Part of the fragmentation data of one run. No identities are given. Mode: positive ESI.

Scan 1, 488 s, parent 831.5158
BEGIN PEAKS
87.047,15;
89.061,72;
131.072,15;
133.088,183;
155.072,20;
175.098,20;
177.113,79;
199.098,15;
247.244,16;
261.132,27;
265.255,27;
287.150,24;
305.160,36;
309.280,1000;
310.284,242;
311.288,32;
331.176,27;
349.186,24;
375.201,22;
393.211,34;
419.230,23;
437.241,25;
481.266,57;
482.269,16;
525.291,53;
525.379,16;
569.315,38;
613.341,24;
613.432,17;
809.492,24;
821.009,18;
828.494,106;
829.000,94;
829.503,58;
829.997,28;
831.504,948
END PEAKS

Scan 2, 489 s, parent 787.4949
BEGIN PEAKS
87.047,17;
89.062,72;
95.086,15;
121.101,18;
133.087,176;
134.090,15;
155.072,20;
175.098,16;
177.113,79;
184.073,128;
243.123,20;
247.244,22;
261.134,36;
265.254,30;
287.149,35;
305.160,23;
309.280,1000;
310.283,244;
311.288,32;
331.177,34;
337.207,19;
349.187,30;
375.202,33;
393.215,31;
419.232,18;
437.240,40;
463.255,15;
481.263,53;
525.291,41;
525.379,19;
526.287,15;
569.321,19;
784.471,110;
784.968,104;
785.469,50;
785.974,29
END PEAKS

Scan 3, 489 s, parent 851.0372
BEGIN PEAKS
87.047,12;
89.061,63;
111.046,12;
131.071,15;
133.087,171;
137.062,13;
155.071,15;
175.097,15;
177.114,81;
221.138,18;
239.150,16;
243.124,20;
247.244,14;
261.132,11;
265.253,30;
283.178,15;
287.151,23;
305.162,15;
309.281,1000;
310.283,199;
311.289,22;
331.176,23;
349.188,18;
353.304,16;
375.205,23;
393.210,20;
419.232,21;
437.239,32;
481.264,38;
507.284,13;
525.291,45;
569.316,33;
570.329,12;
613.346,13;
613.432,12;
842.527,13
END PEAKS

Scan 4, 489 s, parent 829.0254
BEGIN PEAKS
87.046,16;
89.061,72;
109.103,13;
131.071,14;
133.087,176;
137.061,12;
155.073,18;
177.113,78;
221.141,14;
239.150,11;
243.124,21;
247.243,13;
261.128,16;
265.254,24;
283.177,14;
287.151,30;
305.158,21;
309.280,1000;
310.284,212;
311.289,21;
327.201,11;
331.175,21;
349.186,24;
353.309,17;
375.201,31;
393.211,22;
419.228,22;
437.241,29;
463.256,15;
481.265,44;
482.266,12;
507.284,11;
525.292,41;
526.286,11;
569.317,25;
569.404,15
END PEAKS

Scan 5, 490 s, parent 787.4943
BEGIN PEAKS
87.047,14;
89.062,77;
121.101,13;
131.071,17;
133.087,146;
134.090,13;
135.119,17;
137.059,13;
155.073,23;
175.100,20;
177.114,72;
184.075,118;
243.125,22;
247.244,15;
265.254,36;
287.150,30;
305.160,29;
309.281,1000;
310.285,247;
311.291,23;
331.178,30;
349.184,27;
375.201,23;
393.209,21;
437.239,48;
481.266,44;
482.269,14;
525.292,47;
525.382,14;
569.314,20;
569.411,16;
765.471,20;
784.467,118;
784.973,84;
785.473,53;
785.975,27
END PEAKS

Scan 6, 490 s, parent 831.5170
BEGIN PEAKS
87.047,18;
89.062,64;
121.103,18;
133.087,147;
134.090,15;
137.062,17;
155.073,14;
177.113,69;
217.107,14;
221.139,17;
243.123,14;
261.133,19;
265.253,32;
287.150,28;
305.159,23;
309.281,1000;
310.284,244;
311.285,28;
331.177,30;
349.184,23;
375.205,25;
393.212,24;
419.229,16;
437.240,36;
463.260,18;
481.265,48;
525.291,46;
526.294,13;
569.319,24;
569.406,16;
809.493,17;
828.495,105;
829.000,104;
829.500,60;
830.001,33;
831.505,948
END PEAKS

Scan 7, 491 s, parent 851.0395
BEGIN PEAKS
87.046,18;
89.061,60;
113.062,13;
133.087,164;
135.118,15;
155.070,17;
175.098,16;
177.115,65;
199.100,14;
221.141,14;
239.149,13;
243.123,16;
261.133,12;
265.255,28;
287.150,22;
305.159,19;
309.281,1000;
310.284,202;
311.287,25;
331.177,22;
349.188,32;
353.307,17;
375.207,19;
393.210,27;
419.230,21;
437.241,29;
463.259,22;
481.263,36;
507.282,14;
525.290,42;
569.317,29;
569.406,13;
613.345,13;
613.432,15;
842.534,18;
843.028,15
END PEAKS

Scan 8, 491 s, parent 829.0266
BEGIN PEAKS
87.046,14;
89.062,61;
113.061,12;
131.072,16;
133.087,169;
135.119,12;
155.071,18;
175.100,14;
177.113,76;
195.124,10;
199.099,17;
221.139,17;
239.150,14;
243.125,23;
261.133,22;
265.254,31;
283.176,11;
287.150,23;
305.159,21;
309.281,1000;
310.284,218;
311.287,26;
331.177,28;
349.184,16;
353.307,14;
375.204,31;
393.212,20;
419.228,16;
437.240,23;
463.256,18;
481.265,35;
525.292,38;
569.320,20;
569.406,11;
613.430,13;
820.506,11
END PEAKS

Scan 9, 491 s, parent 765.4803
BEGIN PEAKS
87.045,17;
89.062,65;
121.101,16;
133.087,164;
134.090,14;
135.116,23;
137.060,24;
149.135,16;
155.072,20;
177.114,56;
184.075,13;
199.096,18;
221.140,14;
243.123,22;
247.242,16;
261.134,27;
265.254,42;
283.178,19;
287.152,20;
305.159,23;
309.281,1000;
310.285,257;
311.289,40;
331.177,28;
349.187,13;
393.214,19;
419.233,18;
437.238,20;
481.265,48;
525.293,26;
569.321,18;
743.454,22;
762.456,121;
762.959,130;
763.459,48;
763.962,22
END PEAKS

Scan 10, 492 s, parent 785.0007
BEGIN PEAKS
89.062,67;
121.103,13;
131.071,14;
133.087,136;
135.118,12;
137.060,15;
155.071,12;
175.096,17;
177.113,74;
184.074,70;
199.100,12;
221.139,13;
239.152,12;
243.125,19;
247.244,15;
261.134,14;
265.256,38;
287.151,26;
305.161,16;
309.281,1000;
310.284,215;
311.288,23;
327.205,13;
331.175,17;
349.185,19;
375.204,25;
393.213,15;
419.231,20;
437.238,35;
463.253,19;
481.268,30;
525.290,24;
525.381,13;
569.321,13;
569.408,13;
762.459,11
END PEAKS

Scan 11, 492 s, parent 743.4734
BEGIN PEAKS
87.046,19;
89.062,54;
109.103,20;
113.061,17;
133.088,146;
135.119,21;
137.062,23;
155.073,23;
175.097,17;
177.114,41;
199.100,15;
243.121,24;
247.242,21;
261.133,16;
265.254,51;
287.152,23;
305.158,26;
309.201,15;
309.281,1000;
310.284,244;
311.288,25;
331.178,34;
349.184,20;
375.202,24;
393.214,33;
437.236,38;
463.253,14;
481.263,38;
481.395,17;
525.295,17;
569.327,17;
721.447,16;
740.442,139;
740.945,121;
741.448,42;
741.946,21
END PEAKS

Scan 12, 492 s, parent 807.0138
BEGIN PEAKS
87.046,16;
89.061,57;
133.088,160;
134.092,16;
135.117,14;
137.062,14;
155.073,11;
175.099,15;
177.114,52;
199.097,12;
217.106,12;
221.141,15;
239.150,13;
243.125,22;
247.243,12;
261.135,11;
265.255,37;
283.177,12;
287.151,20;
305.158,19;
309.281,1000;
310.285,207;
311.287,22;
331.177,16;
349.186,17;
353.306,13;
375.202,21;
393.213,22;
419.231,17;
437.240,23;
463.260,17;
481.266,23;
525.294,28;
569.314,13;
799.006,10
END PEAKS

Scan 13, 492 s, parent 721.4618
BEGIN PEAKS
87.046,18;
89.061,68;
111.046,20;
121.103,22;
133.087,138;
135.119,25;
137.064,15;
149.134,16;
155.073,20;
177.115,43;
184.072,15;
199.098,20;
217.109,18;
243.125,27;
247.245,31;
265.254,46;
266.257,18;
287.150,21;
305.159,23;
309.281,1000;
310.285,260;
311.288,37;
331.178,33;
349.193,21;
375.206,22;
393.218,29;
419.225,14;
437.242,26;
463.257,17;
481.264,47;
525.294,22;
699.429,24;
718.430,148;
718.932,103;
719.432,55;
719.931,22
END PEAKS

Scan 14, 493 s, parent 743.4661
BEGIN PEAKS
87.046,22;
89.062,60;
95.087,14;
111.045,22;
133.087,129;
135.118,19;
137.063,18;
155.073,20;
177.114,49;
184.077,14;
199.099,15;
217.105,14;
243.124,24;
247.244,23;
261.131,16;
265.255,53;
287.150,31;
305.158,23;
309.281,1000;
310.285,300;
311.289,44;
331.177,31;
349.185,16;
375.204,26;
393.212,19;
419.227,15;
437.242,39;
481.268,35;
525.300,15;
525.379,16;
721.433,19;
721.942,14;
740.446,100;
740.948,89;
741.448,54;
741.953,20
END PEAKS

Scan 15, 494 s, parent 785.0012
BEGIN PEAKS
87.046,14;
89.062,54;
111.044,13;
131.073,18;
133.087,135;
135.118,11;
137.060,11;
155.073,17;
175.100,13;
177.113,49;
184.075,68;
199.101,12;
221.138,16;
243.124,19;
247.245,18;
261.131,14;
265.255,37;
287.150,21;
305.162,19;
309.282,1000;
310.285,188;
311.287,26;
331.178,21;
349.187,16;
353.308,11;
375.205,22;
393.211,20;
419.229,15;
437.240,27;
481.267,25;
482.272,10;
525.291,15;
613.436,11
END PEAKS

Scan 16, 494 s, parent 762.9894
BEGIN PEAKS
87.047,18;
89.062,51;
95.088,16;
111.045,15;
121.103,14;
133.087,140;
135.119,16;
137.060,16;
155.071,18;
177.114,49;
184.074,73;
217.107,10;
239.151,12;
243.126,20;
247.244,19;
261.132,15;
265.255,50;
283.177,11;
287.151,18;
305.157,17;
309.211,15;
309.282,1000;
310.285,197;
311.287,28;
331.179,24;
349.187,12;
375.205,21;
393.210,16;
419.231,16;
437.240,30;
438.245,10;
463.256,12;
481.265,30;
525.291,19;
613.435,12;
759.496,12
END PEAKS

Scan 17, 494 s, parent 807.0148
BEGIN PEAKS
87.046,16;
89.062,57;
111.045,14;
113.061,13;
131.073,15;
133.087,166;
135.120,14;
137.062,11;
155.072,13;
177.114,68;
199.096,14;
221.140,12;
239.153,13;
243.126,21;
247.245,12;
261.134,14;
265.258,31;
287.150,23;
305.162,18;
309.282,1000;
310.285,215;
311.285,20;
331.180,25;
349.185,23;
375.201,18;
393.211,20;
419.231,18;
437.239,33;
481.266,29;
525.295,20;
657.453,15;
701.490,20;
743.451,12;
765.974,12;
803.513,25;
804.515,18
END PEAKS

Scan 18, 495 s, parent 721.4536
BEGIN PEAKS
83.089,12;
87.047,13;
89.062,57;
95.088,22;
111.046,17;
111.119,13;
121.104,19;
133.087,128;
135.119,19;
155.073,20;
177.114,52;
184.076,19;
199.099,13;
217.105,18;
243.122,12;
247.245,18;
261.135,18;
265.256,55;
266.253,14;
287.152,17;
305.163,14;
309.282,1000;
310.285,226;
311.286,32;
331.179,27;
375.204,17;
377.269,23;
393.213,18;
419.227,14;
437.241,37;
481.266,24;
525.293,12;
718.435,139;
718.936,104;
719.436,56;
719.930,22
END PEAKS

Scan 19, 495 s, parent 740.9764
BEGIN PEAKS
89.062,60;
95.087,11;
113.062,10;
131.070,12;
133.087,126;
137.059,14;
149.130,11;
175.099,13;
177.115,53;
195.125,14;
199.099,13;
221.141,15;
243.124,14;
247.246,11;
261.135,13;
265.253,36;
287.149,20;
305.159,17;
309.203,12;
309.282,1000;
310.286,214;
311.288,25;
331.175,24;
375.206,19;
393.212,25;
419.232,11;
437.238,24;
481.269,31;
525.292,11
END PEAKS

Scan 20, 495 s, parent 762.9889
BEGIN PEAKS
87.045,11;
89.062,61;
95.050,11;
121.102,17;
131.072,15;
133.087,119;
155.072,11;
175.100,17;
177.113,36;
184.076,79;
185.080,11;
199.100,21;
243.125,23;
247.242,13;
261.133,11;
265.256,47;
266.257,12;
287.150,19;
305.160,10;
309.282,1000;
310.235,10;
310.285,220;
311.287,23;
331.174,16;
349.188,12;
393.211,28;
419.232,14;
437.238,23;
463.260,17;
481.270,27;
525.289,18;
701.494,13;
741.397,12;
759.496,46;
760.495,37
END PEAKS

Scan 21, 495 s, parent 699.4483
BEGIN PEAKS
83.089,24;
87.047,22;
89.063,71;
95.089,28;
107.089,16;
109.106,16;
111.047,24;
113.061,13;
121.102,20;
133.087,99;
135.119,32;
137.060,34;
149.133,14;
155.075,18;
177.115,52;
199.096,22;
243.124,25;
247.244,19;
261.131,22;
265.255,56;
266.258,13;
287.152,28;
309.282,1000;
310.286,246;
311.288,32;
375.206,15;
393.217,30;
437.240,35;
481.264,31;
519.265,16;
623.306,15;
674.910,13;
696.420,151;
696.920,120;
697.410,44;
697.927,29
END PEAKS

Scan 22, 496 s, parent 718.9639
BEGIN PEAKS
83.087,10;
89.061,72;
95.052,13;
97.101,11;
99.047,12;
109.103,17;
111.048,15;
121.103,27;
133.087,117;
135.118,26;
137.060,19;
155.072,42;
175.102,16;
177.112,53;
184.076,24;
195.123,12;
199.102,18;
243.124,30;
247.243,11;
261.134,25;
265.255,63;
287.148,33;
309.282,1000;
310.286,206;
311.288,29;
331.177,17;
349.197,24;
353.309,10;
376.205,10;
393.214,21;
437.243,12;
463.256,14;
481.271,14;
525.297,13;
715.464,83;
716.469,53
END PEAKS

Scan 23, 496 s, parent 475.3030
BEGIN PEAKS
147.119,13;
175.018,21;
251.050,916;
252.053,122;
253.050,21;
269.063,20;
307.113,1000;
308.115,172;
309.118,23;
363.177,849;
364.179,226;
365.184,17;
381.188,11;
419.241,72;
420.247,14
END PEAKS

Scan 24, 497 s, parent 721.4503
BEGIN PEAKS
87.047,15;
89.063,34;
107.088,11;
109.103,10;
133.087,92;
135.119,13;
177.116,35;
184.075,26;
195.126,11;
217.106,13;
243.124,20;
247.243,17;
265.254,37;
287.148,18;
305.156,14;
307.269,10;
309.282,788;
310.286,212;
311.286,34;
331.180,16;
349.187,16;
393.212,18;
437.246,19;
481.266,13;
481.350,10;
519.277,9;
525.292,11;
562.010,13;
657.460,10;
658.469,11;
699.428,20;
718.430,92;
718.934,90;
719.435,41;
719.938,15;
721.442,1000
END PEAKS

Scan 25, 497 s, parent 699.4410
BEGIN PEAKS
87.047,16;
89.062,50;
109.105,20;
111.045,32;
121.102,25;
131.071,27;
133.087,94;
135.118,17;
137.061,25;
155.074,21;
177.114,51;
184.075,22;
199.100,19;
243.123,23;
247.245,21;
265.255,37;
287.153,27;
305.161,18;
309.282,1000;
310.284,232;
311.290,22;
331.181,20;
349.186,19;
375.210,15;
393.209,17;
437.239,21;
481.261,15;
519.269,25;
520.271,23;
569.408,14;
623.309,47;
630.414,17;
696.420,135;
696.925,92;
697.427,80;
697.929,20
END PEAKS

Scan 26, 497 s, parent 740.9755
BEGIN PEAKS
83.088,12;
89.062,53;
121.103,26;
133.087,110;
137.061,16;
157.089,12;
173.082,11;
177.114,51;
184.078,10;
199.100,16;
217.108,18;
243.125,20;
247.244,22;
265.256,30;
287.155,24;
305.160,11;
309.210,17;
309.282,1000;
310.285,250;
311.289,20;
327.205,10;
331.182,13;
349.184,14;
375.202,15;
393.214,19;
419.233,12;
437.249,13;
463.261,11;
481.272,16;
519.262,25;
525.291,15;
613.441,12;
678.425,11;
701.496,20;
737.441,11
END PEAKS

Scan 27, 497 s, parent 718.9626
BEGIN PEAKS
83.088,16;
89.063,37;
95.087,18;
97.104,13;
111.047,15;
113.061,14;
133.088,119;
135.118,28;
137.060,18;
137.136,12;
155.073,29;
177.114,41;
184.077,39;
195.127,19;
199.097,16;
221.136,11;
265.255,47;
287.151,28;
305.160,19;
309.283,1000;
310.285,221;
311.291,17;
327.200,19;
331.180,16;
349.187,22;
375.207,15;
377.267,12;
393.214,34;
419.241,15;
437.239,12;
481.267,27;
520.268,14;
525.300,12;
701.489,19;
715.466,131;
716.470,101
END PEAKS

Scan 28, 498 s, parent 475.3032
BEGIN PEAKS
147.122,16;
175.015,17;
251.050,886;
252.052,106;
269.063,26;
307.113,1000;
308.116,176;
325.122,23;
363.176,892;
364.180,212;
365.182,24;
419.239,91;
420.244,28
END PEAKS

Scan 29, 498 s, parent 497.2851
BEGIN PEAKS
364.179,35;
441.223,227;
442.225,65;
494.580,40;
497.285,1000
END PEAKS

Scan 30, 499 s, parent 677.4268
BEGIN PEAKS
89.063,24;
97.101,17;
133.088,67;
135.120,21;
177.115,30;
184.074,72;
199.099,28;
239.149,16;
265.253,27;
287.152,39;
309.283,772;
310.284,150;
311.292,29;
437.246,21;
533.428,17;
645.889,32;
646.405,20;
674.412,80;
674.912,73;
675.411,37;
675.905,19;
677.418,1000
END PEAKS

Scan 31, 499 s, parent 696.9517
BEGIN PEAKS
89.062,42;
95.088,25;
111.044,29;
133.089,138;
137.064,23;
155.070,39;
177.114,62;
184.078,33;
199.100,22;
243.126,32;
247.244,50;
265.255,43;
309.281,1000;
310.286,246;
311.293,27;
353.265,27;
367.252,191;
368.249,21;
437.250,39;
519.262,45;
623.308,55;
624.326,22;
693.929,26
END PEAKS

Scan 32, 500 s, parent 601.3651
BEGIN PEAKS
89.061,21;
95.089,11;
99.047,12;
109.104,17;
133.091,10;
263.240,19;
307.269,149;
308.271,47;
309.280,42;
393.216,15;
435.222,17;
479.252,10;
523.272,11;
598.358,30;
601.364,1000
END PEAKS

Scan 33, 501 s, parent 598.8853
BEGIN PEAKS
89.060,98;
95.089,84;
109.102,84;
123.116,53;
133.085,191;
155.072,81;
177.114,72;
184.075,89;
245.227,97;
263.242,95;
307.266,1000;
308.268,202;
309.280,141;
310.288,62;
435.230,66;
437.239,55;
463.260,61
END PEAKS

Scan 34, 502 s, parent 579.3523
BEGIN PEAKS
123.121,27;
307.267,197;
308.273,75;
309.276,32;
331.213,20;
349.182,29;
519.260,23;
576.344,40;
579.352,1000
END PEAKS

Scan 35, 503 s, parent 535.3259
BEGIN PEAKS
81.075,14;
89.062,28;
95.088,37;
109.106,27;
123.117,19;
133.091,15;
161.136,12;
173.135,11;
177.114,12;
203.055,15;
263.241,14;
307.268,142;
308.271,42;
309.281,21;
363.172,15;
365.111,19;
393.224,12;
435.223,24;
477.237,13;
497.289,31;
532.319,26;
532.819,30;
533.311,21;
535.325,1000
END PEAKS

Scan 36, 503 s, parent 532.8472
BEGIN PEAKS
67.058,92;
81.074,152;
95.088,146;
111.047,90;
121.103,138;
123.121,79;
133.092,144;
149.134,81;
161.136,77;
245.225,127;
263.242,172;
277.216,149;
307.266,1000;
308.273,250;
309.276,98;
349.199,71;
363.173,118;
435.228,84
END PEAKS

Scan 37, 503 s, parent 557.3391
BEGIN PEAKS
95.089,47;
109.106,40;
133.088,53;
263.242,42;
307.270,270;
308.269,56;
309.270,36;
554.381,86;
554.885,34;
557.339,1000
END PEAKS

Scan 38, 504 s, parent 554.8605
BEGIN PEAKS
89.062,169;
99.044,136;
109.102,136;
113.063,123;
121.104,123;
133.088,396;
263.237,164;
299.204,254;
307.269,1000;
308.272,250;
309.285,190
END PEAKS

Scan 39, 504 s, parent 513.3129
BEGIN PEAKS
89.063,33;
95.086,47;
99.047,34;
109.103,60;
307.267,192;
308.273,51;
510.803,43;
513.312,1000
END PEAKS

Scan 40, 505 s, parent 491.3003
BEGIN PEAKS
81.072,45;
89.062,57;
95.088,45;
177.117,48;
307.268,160;
363.174,55;
488.293,114;
491.301,1000
END PEAKS

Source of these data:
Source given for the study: food fermentation metagenome
MS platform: maXis
Preparation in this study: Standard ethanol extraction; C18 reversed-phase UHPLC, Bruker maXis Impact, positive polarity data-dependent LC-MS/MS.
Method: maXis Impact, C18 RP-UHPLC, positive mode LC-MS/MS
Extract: ethanol
Title: GFOP - Food - Plate4 fermented
